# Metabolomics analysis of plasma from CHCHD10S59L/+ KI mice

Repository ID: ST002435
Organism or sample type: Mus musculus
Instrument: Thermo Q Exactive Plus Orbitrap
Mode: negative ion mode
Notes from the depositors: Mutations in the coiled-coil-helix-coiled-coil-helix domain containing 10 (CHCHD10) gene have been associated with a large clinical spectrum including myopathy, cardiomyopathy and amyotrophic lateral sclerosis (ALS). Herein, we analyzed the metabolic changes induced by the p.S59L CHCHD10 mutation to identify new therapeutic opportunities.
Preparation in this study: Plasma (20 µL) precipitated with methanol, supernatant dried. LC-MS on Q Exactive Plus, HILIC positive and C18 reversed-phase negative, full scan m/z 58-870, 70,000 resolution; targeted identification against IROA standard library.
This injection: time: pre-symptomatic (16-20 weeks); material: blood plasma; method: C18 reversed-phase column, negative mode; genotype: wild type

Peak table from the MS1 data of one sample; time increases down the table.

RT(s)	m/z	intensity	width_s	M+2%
622	117.918	6.3e5	1	-
622	257.140	4.0e5	5	-
623	157.086	2.7e5	4	-
623	357.240	4.0e5	4	-
624	428.112	4.0e5	3	31
624	118.926	3.5e5	2	-
624	253.106	1.5e5	4	-
624	185.118	9.2e5	4	3
625	273.135	7.2e5	4	-
625	117.918	6.2e5	4	-
625	242.140	2.1e5	13	-
625	295.117	2.0e5	4	-
625	146.960	5.2e5	1	-
626	242.176	3.6e5	4	-
626	363.019	5.7e5	6	-
626	207.012	4.8e5	13	-
627	317.197	2.0e5	3	-
627	166.924	1.8e5	230	-
627	118.926	3.7e5	3	-
627	200.129	2.5e5	3	-
627	313.128	1.7e5	3	-
627	255.122	6.7e5	3	-
627	259.119	4.8e5	3	-
628	117.918	6.5e5	3	-
628	323.109	2.9e5	3	-
628	317.092	1.3e5	3	-
628	157.011	3.1e5	160	-
628	357.193	1.7e5	4	-
628	173.118	1.6e5	4	-
628	239.048	1.4e5	3	-
628	211.097	1.3e5	5	-
629	299.150	4.6e5	3	-
629	609.317	2.7e5	4	-
630	475.205	5.7e5	3	-
630	469.188	1.9e5	3	-
630	439.155	1.3e5	3	-
630	543.192	1.9e5	3	-
630	117.918	5.7e5	1	-
630	397.188	1.4e5	4	-
631	335.172	1.3e5	3	-
